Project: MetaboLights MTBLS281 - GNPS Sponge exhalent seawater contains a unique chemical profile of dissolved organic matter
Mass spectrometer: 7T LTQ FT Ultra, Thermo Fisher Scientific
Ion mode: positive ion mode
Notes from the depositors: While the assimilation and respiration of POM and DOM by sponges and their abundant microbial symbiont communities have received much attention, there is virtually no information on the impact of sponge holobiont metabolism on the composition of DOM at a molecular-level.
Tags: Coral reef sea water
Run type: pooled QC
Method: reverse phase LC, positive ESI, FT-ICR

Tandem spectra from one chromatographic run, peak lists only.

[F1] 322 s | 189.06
{57.950, 70}
{86.010, 42}
{102.905, 100}
{118.983, 18}
{146.028, 17}
{147.921, 25}
{161.051, 22}
{167.036, 79}
{170.955, 72}
{172.003, 33}

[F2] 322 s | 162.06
{71.954, 5}
{116.030, 4}
{118.895, 51}
{119.871, 100}
{126.121, 6}
{134.058, 4}
{137.953, 4}
{143.982, 14}
{144.949, 4}

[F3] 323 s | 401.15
{339.078, 10}
{355.118, 15}
{356.181, 8}
{357.183, 16}
{365.003, 17}
{366.111, 9}
{382.343, 8}
{383.046, 100}
{384.042, 39}
{392.124, 6}

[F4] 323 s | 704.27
{554.512, 10}
{572.091, 12}
{606.300, 13}
{658.189, 12}
{660.257, 10}
{668.524, 20}
{669.157, 16}
{686.031, 100}
{686.586, 30}
{687.168, 28}

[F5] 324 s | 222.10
{101.955, 28}
{129.983, 5}
{146.923, 4}
{148.016, 100}
{178.055, 4}
{179.967, 8}
{203.032, 20}
{204.095, 29}

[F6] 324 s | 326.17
{179.995, 8}
{252.067, 4}
{266.073, 4}
{270.109, 6}
{280.115, 13}
{282.093, 10}
{290.080, 13}
{308.055, 100}
{309.041, 18}
{326.171, 16}

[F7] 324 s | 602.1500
{293.178, 9}
{548.883, 11}
{556.158, 12}
{557.236, 15}
{558.241, 14}
{566.024, 10}
{566.953, 38}
{583.204, 26}
{584.061, 100}
{585.117, 40}

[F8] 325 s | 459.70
{397.073, 11}
{413.062, 15}
{414.215, 9}
{415.209, 14}
{423.122, 15}
{424.088, 19}
{425.020, 21}
{441.029, 100}
{442.083, 85}
{442.909, 25}

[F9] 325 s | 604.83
{541.128, 10}
{542.917, 7}
{550.927, 7}
{560.040, 11}
{561.268, 19}
{568.154, 16}
{569.103, 29}
{586.102, 100}
{587.075, 91}
{588.199, 11}

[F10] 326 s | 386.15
{306.193, 5}
{322.075, 4}
{324.189, 5}
{340.029, 12}
{341.193, 6}
{342.230, 14}
{350.171, 14}
{351.146, 14}
{368.081, 100}
{369.044, 31}

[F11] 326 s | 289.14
{168.086, 27}
{169.086, 11}
{234.242, 9}
{243.064, 17}
{245.181, 11}
{252.114, 25}
{253.127, 18}
{270.185, 45}
{271.085, 100}
{272.157, 24}

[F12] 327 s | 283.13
{222.115, 6}
{223.108, 7}
{237.082, 17}
{238.069, 7}
{239.100, 8}
{247.079, 13}
{255.082, 7}
{264.198, 17}
{265.103, 100}
{266.064, 16}

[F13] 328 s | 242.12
{155.908, 9}
{182.097, 19}
{184.176, 6}
{196.173, 21}
{198.146, 6}
{206.061, 15}
{210.161, 8}
{223.207, 6}
{224.040, 100}
{225.041, 21}

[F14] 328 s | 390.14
{232.048, 12}
{326.984, 6}
{330.127, 5}
{344.082, 10}
{345.236, 5}
{346.178, 19}
{354.065, 12}
{354.985, 25}
{372.066, 100}
{372.934, 45}

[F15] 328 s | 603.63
{406.187, 8}
{541.109, 10}
{556.910, 19}
{559.129, 33}
{560.283, 18}
{567.764, 40}
{568.577, 23}
{585.110, 98}
{586.085, 100}
{587.147, 8}

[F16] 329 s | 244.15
{97.995, 8}
{179.087, 6}
{182.020, 7}
{184.154, 14}
{197.056, 7}
{198.080, 11}
{208.120, 22}
{216.161, 10}
{226.058, 100}
{226.997, 20}

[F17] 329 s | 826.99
{326.090, 15}
{446.421, 13}
{460.949, 15}
{478.298, 14}
{640.918, 28}
{747.335, 13}
{764.347, 13}
{791.292, 34}
{808.080, 53}
{809.023, 100}

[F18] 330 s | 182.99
{104.849, 14}
{125.026, 10}
{136.836, 12}
{137.943, 9}
{141.036, 12}
{155.095, 12}
{159.898, 10}
{164.039, 17}
{165.004, 100}
{165.967, 23}

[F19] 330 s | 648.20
{585.127, 9}
{585.975, 7}
{604.190, 6}
{612.117, 12}
{612.914, 8}
{616.423, 13}
{618.123, 7}
{630.167, 100}
{631.139, 27}
{632.260, 7}

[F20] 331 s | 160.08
{98.015, 12}
{115.986, 5}
{118.052, 4}
{132.079, 3}
{141.960, 100}
{143.024, 21}

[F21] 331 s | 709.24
{642.809, 12}
{647.192, 14}
{663.066, 10}
{664.404, 7}
{665.154, 23}
{673.022, 20}
{679.201, 9}
{690.710, 18}
{691.263, 100}
{692.064, 40}

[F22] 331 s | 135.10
{72.888, 46}
{88.933, 100}
{116.930, 63}

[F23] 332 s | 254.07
{83.930, 16}
{101.918, 100}
{162.024, 11}
{179.919, 44}
{194.064, 10}
{208.107, 13}
{210.095, 9}
{235.007, 36}
{236.053, 97}
{237.052, 12}

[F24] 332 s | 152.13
{96.006, 4}
{106.975, 4}
{108.980, 4}
{109.933, 16}
{110.947, 8}
{124.068, 15}
{125.048, 6}
{133.984, 17}
{134.901, 100}
{143.157, 7}

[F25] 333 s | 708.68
{630.226, 8}
{655.004, 7}
{655.602, 15}
{664.163, 21}
{665.265, 16}
{672.138, 32}
{673.013, 11}
{690.186, 100}
{691.155, 65}
{699.316, 10}

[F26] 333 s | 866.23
{560.358, 50}
{677.981, 40}
{709.389, 50}
{765.055, 48}
{821.851, 55}
{830.025, 63}
{838.959, 48}
{848.067, 100}
{848.980, 91}
{855.464, 73}

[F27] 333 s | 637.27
{292.169, 5}
{557.200, 4}
{573.036, 4}
{590.991, 5}
{593.265, 16}
{601.303, 15}
{602.021, 11}
{619.063, 100}
{619.946, 22}
{622.686, 5}

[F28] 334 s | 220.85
{174.130, 10}
{175.057, 15}
{176.020, 9}
{177.044, 16}
{178.102, 13}
{192.040, 14}
{193.017, 9}
{202.042, 50}
{203.070, 100}
{204.000, 12}

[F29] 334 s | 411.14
{349.262, 8}
{350.339, 5}
{365.130, 17}
{366.038, 6}
{367.144, 11}
{374.998, 15}
{382.978, 5}
{392.172, 12}
{393.050, 100}
{394.172, 30}

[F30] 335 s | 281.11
{164.930, 15}
{221.040, 10}
{222.091, 18}
{235.098, 19}
{236.113, 9}
{237.135, 16}
{245.078, 9}
{262.105, 23}
{263.083, 100}
{263.977, 19}

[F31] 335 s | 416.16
{353.161, 5}
{354.320, 7}
{356.166, 6}
{369.981, 11}
{372.079, 13}
{379.993, 12}
{380.958, 32}
{397.394, 7}
{398.134, 100}
{399.086, 42}

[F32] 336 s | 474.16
{412.213, 8}
{428.185, 10}
{429.146, 16}
{430.144, 17}
{431.108, 10}
{438.055, 22}
{438.881, 38}
{455.239, 50}
{456.119, 100}
{457.071, 48}

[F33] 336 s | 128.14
{71.925, 7}
{84.923, 4}
{99.996, 5}
{100.960, 10}
{109.907, 11}
{110.983, 100}

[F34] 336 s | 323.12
{261.168, 7}
{263.074, 7}
{277.130, 14}
{278.137, 4}
{279.112, 11}
{287.138, 12}
{293.118, 4}
{304.328, 5}
{305.084, 100}
{306.084, 21}

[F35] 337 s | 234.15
{174.053, 22}
{175.041, 5}
{175.997, 5}
{188.062, 24}
{189.121, 7}
{190.154, 12}
{192.051, 6}
{206.000, 8}
{216.096, 100}
{217.009, 25}

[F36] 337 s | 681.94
{636.228, 22}
{637.367, 21}
{638.191, 19}
{645.080, 23}
{646.330, 31}
{662.678, 44}
{663.191, 100}
{663.837, 49}
{664.353, 97}
{665.252, 16}

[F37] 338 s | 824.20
{368.214, 17}
{396.212, 19}
{484.232, 21}
{595.036, 23}
{694.300, 22}
{762.014, 21}
{787.980, 41}
{805.551, 37}
{806.223, 100}
{807.164, 35}

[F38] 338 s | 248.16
{136.028, 8}
{158.946, 8}
{177.041, 7}
{188.996, 9}
{202.082, 7}
{203.068, 34}
{204.186, 8}
{230.034, 62}
{231.129, 22}
{248.162, 100}

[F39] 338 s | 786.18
{303.288, 16}
{391.340, 19}
{592.039, 18}
{652.456, 39}
{691.812, 16}
{714.658, 19}
{749.982, 41}
{750.939, 30}
{768.131, 100}
{769.310, 31}

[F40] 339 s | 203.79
{125.990, 18}
{154.000, 15}
{156.987, 15}
{160.950, 14}
{162.017, 19}
{176.020, 26}
{185.142, 28}
{186.052, 100}
{187.084, 22}
{195.173, 18}

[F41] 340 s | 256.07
{101.980, 79}
{149.920, 86}
{181.956, 96}
{196.139, 16}
{210.100, 28}
{212.099, 74}
{219.952, 15}
{237.162, 43}
{238.026, 100}
{239.150, 23}

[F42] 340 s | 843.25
{359.299, 15}
{639.082, 26}
{682.511, 12}
{719.139, 9}
{777.412, 9}
{780.460, 14}
{796.351, 12}
{807.323, 23}
{824.426, 25}
{825.213, 100}

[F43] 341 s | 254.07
{83.882, 10}
{101.908, 100}
{102.949, 19}
{179.965, 36}
{180.940, 9}
{210.063, 12}
{212.066, 12}
{222.070, 23}
{236.141, 39}
{237.043, 54}

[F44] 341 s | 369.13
{307.075, 7}
{323.088, 12}
{324.155, 9}
{325.082, 8}
{333.111, 9}
{337.078, 4}
{341.108, 4}
{350.129, 31}
{351.101, 100}
{352.127, 23}

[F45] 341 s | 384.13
{304.219, 4}
{320.125, 6}
{322.092, 5}
{324.236, 8}
{338.079, 12}
{340.293, 13}
{348.085, 9}
{349.112, 5}
{366.168, 100}
{367.159, 19}

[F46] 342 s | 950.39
{408.242, 34}
{517.248, 30}
{685.221, 19}
{701.147, 46}
{787.281, 19}
{852.104, 31}
{913.902, 19}
{914.634, 28}
{932.040, 100}
{933.141, 49}

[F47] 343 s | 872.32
{398.398, 10}
{448.321, 11}
{473.394, 10}
{647.331, 11}
{722.151, 9}
{782.667, 15}
{828.206, 19}
{837.059, 18}
{854.075, 100}
{855.159, 15}

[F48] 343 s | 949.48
{382.084, 25}
{453.301, 12}
{535.139, 20}
{577.143, 22}
{683.209, 38}
{745.895, 14}
{805.331, 13}
{851.379, 23}
{869.163, 15}
{931.090, 100}

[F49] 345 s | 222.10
{87.928, 22}
{101.930, 9}
{129.885, 9}
{146.948, 4}
{147.938, 100}
{161.957, 4}
{178.103, 7}
{179.947, 9}
{203.086, 6}
{204.057, 39}

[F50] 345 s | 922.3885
{302.067, 5}
{329.057, 3}
{391.121, 9}
{427.203, 5}
{534.270, 11}
{612.186, 5}
{630.103, 17}
{719.163, 100}
{904.320, 9}

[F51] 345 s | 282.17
{208.117, 10}
{220.126, 7}
{222.225, 8}
{226.208, 6}
{236.113, 15}
{237.007, 5}
{238.142, 8}
{246.103, 8}
{264.039, 100}
{265.074, 17}

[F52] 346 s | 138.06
{81.948, 20}
{92.082, 18}
{94.965, 47}
{96.015, 57}
{97.011, 57}
{98.078, 22}
{110.041, 82}
{110.916, 77}
{119.884, 100}
{121.033, 68}

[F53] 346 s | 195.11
{88.931, 11}
{107.939, 12}
{132.949, 10}
{137.977, 16}
{149.075, 8}
{151.047, 42}
{152.085, 7}
{153.199, 5}
{176.996, 100}
{178.046, 10}

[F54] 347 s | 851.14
{370.359, 19}
{479.444, 20}
{621.204, 27}
{674.242, 21}
{717.068, 19}
{723.443, 20}
{814.110, 26}
{816.188, 29}
{832.138, 20}
{832.967, 100}

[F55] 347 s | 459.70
{413.127, 14}
{414.006, 9}
{415.190, 10}
{416.081, 9}
{422.850, 8}
{424.041, 18}
{424.873, 16}
{441.123, 100}
{442.158, 90}
{442.989, 15}

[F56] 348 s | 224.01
{87.931, 44}
{129.970, 10}
{147.954, 88}
{149.019, 83}
{149.960, 100}
{163.996, 10}
{181.959, 11}
{205.025, 42}
{206.072, 94}
{207.028, 10}

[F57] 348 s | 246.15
{186.063, 16}
{187.145, 13}
{200.099, 17}
{202.093, 17}
{204.981, 19}
{210.122, 9}
{218.094, 9}
{228.074, 100}
{228.979, 26}
{231.055, 72}

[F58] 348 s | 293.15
{231.080, 5}
{247.107, 13}
{248.171, 6}
{249.101, 10}
{257.063, 6}
{263.100, 22}
{265.171, 9}
{274.199, 11}
{275.078, 100}
{276.128, 10}

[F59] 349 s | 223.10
{87.902, 30}
{88.902, 4}
{116.010, 4}
{129.964, 14}
{147.973, 100}
{148.997, 23}
{161.917, 4}
{179.921, 9}
{204.065, 24}
{205.046, 13}

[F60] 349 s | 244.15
{152.098, 4}
{170.038, 100}
{184.039, 4}
{198.030, 3}
{208.041, 14}
{225.981, 28}
{227.054, 9}

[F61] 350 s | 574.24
{494.215, 100}
{530.223, 5}
{531.362, 4}
{538.119, 6}
{538.888, 6}
{543.034, 13}
{555.206, 6}
{556.161, 31}
{557.030, 15}

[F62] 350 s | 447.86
{385.075, 11}
{402.187, 9}
{403.175, 14}
{404.203, 13}
{411.108, 11}
{412.014, 20}
{412.994, 19}
{429.059, 64}
{430.021, 100}
{431.003, 25}

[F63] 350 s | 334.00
{271.135, 8}
{272.251, 12}
{273.158, 10}
{288.186, 20}
{290.086, 26}
{298.088, 11}
{298.958, 9}
{315.118, 42}
{316.086, 100}
{317.055, 30}

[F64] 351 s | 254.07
{83.961, 11}
{101.940, 100}
{179.925, 45}
{194.071, 7}
{208.058, 14}
{210.091, 8}
{212.022, 8}
{235.131, 27}
{236.048, 73}
{237.021, 10}

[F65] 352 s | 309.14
{247.095, 8}
{248.097, 8}
{249.190, 7}
{262.137, 8}
{263.124, 10}
{265.130, 12}
{273.031, 12}
{290.264, 24}
{291.083, 100}
{292.124, 20}

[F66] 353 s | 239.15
{88.903, 37}
{132.928, 100}
{150.958, 8}
{177.036, 25}
{193.192, 5}
{194.191, 4}
{195.119, 16}
{221.018, 40}
{222.090, 6}

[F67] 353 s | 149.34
{87.957, 19}
{88.967, 24}
{92.973, 18}
{100.960, 17}
{105.858, 18}
{107.924, 53}
{121.045, 31}
{127.109, 29}
{130.972, 100}
{131.996, 50}

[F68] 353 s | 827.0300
{664.097, 32}
{738.390, 25}
{764.241, 36}
{781.060, 28}
{782.172, 31}
{790.848, 53}
{807.778, 25}
{808.520, 100}
{809.275, 85}
{810.167, 35}

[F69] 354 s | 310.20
{124.034, 11}
{248.207, 13}
{250.155, 8}
{262.977, 6}
{264.217, 19}
{266.220, 20}
{274.030, 11}
{278.016, 6}
{292.076, 100}
{293.086, 16}

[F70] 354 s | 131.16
{56.889, 17}
{73.950, 86}
{74.930, 100}
{89.970, 5}
{113.999, 5}

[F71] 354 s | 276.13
{202.124, 6}
{216.013, 7}
{217.021, 8}
{230.111, 25}
{232.156, 16}
{240.015, 6}
{248.143, 8}
{257.218, 4}
{258.058, 100}
{259.048, 19}

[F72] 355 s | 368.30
{130.008, 100}
{306.165, 4}
{322.127, 5}
{323.085, 4}
{324.201, 5}
{332.144, 7}
{333.118, 3}
{350.127, 53}
{351.071, 24}

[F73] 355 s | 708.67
{229.127, 7}
{628.311, 7}
{636.318, 10}
{646.036, 7}
{654.796, 12}
{664.188, 12}
{672.073, 15}
{673.001, 29}
{690.104, 100}
{691.170, 64}

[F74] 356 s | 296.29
{130.104, 100}
{131.060, 93}
{164.090, 43}
{236.193, 8}
{237.054, 6}
{250.090, 16}
{252.100, 9}
{260.124, 10}
{278.115, 97}
{279.057, 27}

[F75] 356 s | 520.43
{458.070, 9}
{459.169, 9}
{467.029, 11}
{473.978, 8}
{476.121, 23}
{477.136, 10}
{483.939, 18}
{484.905, 38}
{502.180, 89}
{503.066, 100}

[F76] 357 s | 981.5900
{400.093, 51}
{522.988, 69}
{533.091, 48}
{559.396, 49}
{693.401, 51}
{806.985, 72}
{887.269, 44}
{932.644, 52}
{937.409, 61}
{962.776, 100}

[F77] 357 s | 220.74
{115.983, 25}
{174.985, 24}
{176.143, 21}
{177.163, 18}
{178.032, 20}
{191.989, 17}
{193.068, 27}
{202.085, 78}
{203.053, 100}
{204.110, 17}

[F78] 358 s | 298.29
{130.033, 65}
{131.116, 50}
{136.006, 74}
{252.056, 17}
{253.981, 11}
{262.034, 9}
{265.942, 11}
{270.129, 7}
{280.104, 100}
{281.034, 34}

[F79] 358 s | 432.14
{369.040, 5}
{371.012, 8}
{379.010, 8}
{388.164, 17}
{389.258, 6}
{396.122, 15}
{397.016, 28}
{413.293, 19}
{414.167, 100}
{415.101, 53}

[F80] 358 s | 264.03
{190.184, 7}
{202.974, 7}
{204.168, 15}
{218.109, 16}
{220.212, 20}
{232.073, 7}
{236.088, 6}
{245.122, 30}
{246.036, 100}
{247.024, 19}

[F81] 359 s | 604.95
{426.222, 8}
{551.007, 11}
{558.684, 10}
{560.140, 18}
{561.084, 14}
{568.171, 16}
{569.053, 34}
{586.177, 90}
{587.059, 100}
{588.161, 20}

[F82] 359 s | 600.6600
{520.264, 11}
{538.171, 13}
{546.978, 13}
{556.198, 21}
{557.268, 14}
{564.253, 11}
{565.115, 35}
{582.093, 100}
{583.101, 81}
{591.776, 13}

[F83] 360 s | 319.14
{255.214, 5}
{257.150, 5}
{273.033, 16}
{273.996, 7}
{275.163, 22}
{283.106, 8}
{291.130, 7}
{300.128, 6}
{301.100, 100}
{302.082, 25}

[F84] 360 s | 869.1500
{640.395, 32}
{650.807, 23}
{789.080, 37}
{808.167, 45}
{815.373, 31}
{824.277, 21}
{825.410, 64}
{846.283, 38}
{850.295, 53}
{851.455, 100}

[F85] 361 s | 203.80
{126.026, 13}
{130.070, 20}
{144.146, 12}
{157.998, 30}
{159.145, 14}
{161.015, 22}
{175.155, 15}
{175.981, 22}
{185.059, 44}
{186.056, 100}

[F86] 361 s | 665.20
{387.143, 9}
{560.321, 7}
{582.807, 8}
{620.977, 16}
{629.106, 17}
{629.988, 17}
{643.776, 7}
{646.154, 18}
{647.085, 100}
{648.085, 30}

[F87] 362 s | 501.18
{438.213, 6}
{439.363, 9}
{455.046, 11}
{456.249, 8}
{457.174, 14}
{464.922, 20}
{465.938, 21}
{482.065, 7}
{483.130, 100}
{484.136, 44}

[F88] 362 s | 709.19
{546.505, 6}
{609.065, 7}
{633.439, 6}
{647.093, 11}
{663.431, 6}
{665.364, 20}
{673.012, 18}
{690.212, 17}
{691.054, 100}
{692.318, 30}

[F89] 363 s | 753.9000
{692.126, 20}
{709.212, 18}
{710.248, 23}
{718.134, 36}
{718.871, 34}
{725.103, 17}
{734.746, 38}
{735.280, 100}
{736.036, 94}
{736.544, 39}

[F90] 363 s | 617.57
{555.035, 18}
{556.178, 16}
{556.977, 10}
{570.732, 12}
{573.301, 26}
{581.208, 26}
{582.145, 19}
{599.102, 100}
{600.055, 98}
{601.138, 25}

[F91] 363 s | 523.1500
{461.117, 5}
{477.031, 11}
{478.222, 9}
{479.059, 9}
{486.258, 7}
{487.231, 23}
{488.166, 8}
{504.279, 23}
{505.155, 100}
{506.023, 28}

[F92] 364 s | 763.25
{683.304, 21}
{699.070, 20}
{719.444, 30}
{727.198, 38}
{731.005, 21}
{739.365, 23}
{742.373, 28}
{744.889, 88}
{745.452, 100}
{746.237, 21}

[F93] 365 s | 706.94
{369.190, 9}
{642.108, 9}
{644.160, 12}
{644.924, 11}
{662.117, 28}
{663.266, 17}
{670.061, 22}
{671.099, 21}
{688.105, 97}
{689.123, 100}

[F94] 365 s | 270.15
{168.136, 6}
{209.980, 10}
{224.070, 21}
{226.161, 9}
{234.139, 7}
{238.100, 6}
{240.107, 18}
{252.054, 93}
{253.023, 100}
{270.153, 12}

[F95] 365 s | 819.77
{470.878, 11}
{561.195, 11}
{662.162, 11}
{739.072, 16}
{756.603, 15}
{775.543, 14}
{783.918, 11}
{796.815, 17}
{801.208, 100}
{802.128, 81}

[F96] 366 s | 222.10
{87.960, 28}
{115.920, 4}
{129.996, 14}
{146.924, 4}
{148.000, 100}
{162.030, 4}
{178.068, 4}
{179.997, 8}
{203.110, 4}
{204.044, 29}

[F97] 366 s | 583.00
{502.496, 9}
{518.219, 8}
{521.237, 14}
{537.141, 9}
{538.251, 18}
{546.154, 13}
{546.994, 33}
{564.139, 78}
{565.131, 100}
{566.090, 24}

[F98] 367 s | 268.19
{194.105, 6}
{206.120, 5}
{208.037, 26}
{221.991, 17}
{223.009, 6}
{224.023, 11}
{232.225, 6}
{240.036, 5}
{250.111, 100}
{250.958, 12}

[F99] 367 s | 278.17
{158.032, 7}
{216.108, 8}
{218.021, 9}
{232.006, 26}
{234.035, 20}
{235.074, 13}
{242.221, 9}
{246.245, 7}
{260.080, 100}
{261.061, 24}

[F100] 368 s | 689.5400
{610.042, 20}
{631.192, 19}
{635.743, 20}
{645.289, 36}
{653.212, 48}
{654.116, 40}
{670.776, 100}
{671.357, 74}
{672.069, 75}
{680.016, 22}

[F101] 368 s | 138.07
{59.949, 6}
{72.034, 5}
{92.969, 6}
{94.047, 8}
{95.923, 50}
{96.966, 23}
{108.869, 15}
{110.031, 53}
{110.885, 84}
{119.872, 100}

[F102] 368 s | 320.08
{230.095, 10}
{246.149, 8}
{258.133, 12}
{260.093, 7}
{266.084, 9}
{273.989, 13}
{276.016, 15}
{284.045, 16}
{302.119, 100}
{303.038, 16}

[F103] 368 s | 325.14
{265.119, 5}
{268.126, 100}
{269.109, 44}
{279.080, 15}
{281.130, 9}
{289.195, 11}
{297.081, 6}
{306.158, 7}
{307.031, 98}
{308.111, 19}

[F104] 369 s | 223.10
{87.946, 32}
{129.949, 14}
{130.972, 5}
{147.947, 100}
{149.034, 25}
{162.012, 6}
{179.893, 7}
{204.006, 27}
{205.051, 23}
{223.099, 11}

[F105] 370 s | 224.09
{87.913, 41}
{132.052, 10}
{148.020, 82}
{149.023, 53}
{149.967, 100}
{163.954, 10}
{178.015, 10}
{180.018, 11}
{205.048, 41}
{206.053, 87}

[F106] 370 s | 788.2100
{646.722, 11}
{688.596, 11}
{706.320, 10}
{734.327, 17}
{744.133, 19}
{752.128, 8}
{753.128, 12}
{770.065, 100}
{771.294, 16}
{779.045, 19}

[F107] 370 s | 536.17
{456.109, 7}
{474.086, 6}
{482.102, 7}
{483.069, 6}
{492.235, 13}
{500.082, 14}
{501.010, 23}
{517.343, 29}
{518.193, 100}
{519.201, 30}

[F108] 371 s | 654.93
{502.321, 9}
{593.108, 10}
{600.110, 9}
{610.019, 10}
{611.258, 14}
{618.148, 19}
{619.091, 22}
{636.177, 100}
{637.158, 91}
{638.121, 11}

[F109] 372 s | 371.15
{309.145, 7}
{310.159, 9}
{324.190, 7}
{325.150, 11}
{326.103, 11}
{327.148, 15}
{335.056, 18}
{352.170, 46}
{352.995, 100}
{354.057, 27}

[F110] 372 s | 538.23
{476.262, 10}
{492.199, 8}
{493.198, 6}
{494.085, 19}
{502.042, 15}
{503.284, 12}
{519.188, 6}
{520.140, 100}
{521.074, 36}
{529.013, 8}

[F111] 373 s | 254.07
{102.014, 67}
{179.931, 27}
{194.053, 12}
{208.138, 18}
{209.023, 16}
{210.117, 11}
{218.078, 8}
{235.178, 36}
{236.078, 100}
{237.043, 15}

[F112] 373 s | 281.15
{146.986, 71}
{165.072, 16}
{219.010, 6}
{221.093, 7}
{235.124, 14}
{237.132, 12}
{245.034, 12}
{262.205, 21}
{263.063, 100}
{264.161, 14}

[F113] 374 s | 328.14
{266.331, 4}
{268.136, 6}
{282.122, 10}
{283.143, 3}
{284.115, 10}
{292.006, 15}
{293.056, 5}
{310.156, 100}
{311.050, 19}
{318.773, 3}

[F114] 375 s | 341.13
{279.171, 6}
{280.125, 6}
{281.151, 5}
{295.063, 11}
{296.190, 8}
{297.150, 8}
{305.052, 9}
{322.181, 8}
{323.073, 100}
{324.078, 24}

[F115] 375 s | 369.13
{307.110, 6}
{309.102, 4}
{323.034, 14}
{324.092, 8}
{325.181, 8}
{333.025, 11}
{337.029, 4}
{350.072, 18}
{351.039, 100}
{352.038, 25}

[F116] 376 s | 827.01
{420.282, 15}
{695.301, 16}
{720.432, 20}
{782.199, 32}
{790.284, 31}
{808.029, 64}
{808.560, 23}
{809.229, 100}
{810.014, 19}
{817.462, 30}

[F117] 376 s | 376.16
{314.181, 10}
{330.215, 9}
{331.151, 14}
{332.146, 16}
{340.086, 11}
{340.999, 17}
{357.273, 24}
{358.125, 100}
{359.120, 53}
{376.159, 11}

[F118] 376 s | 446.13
{381.982, 6}
{384.085, 7}
{400.385, 7}
{401.197, 10}
{402.082, 16}
{410.126, 14}
{410.954, 24}
{427.198, 38}
{428.242, 100}
{429.154, 44}
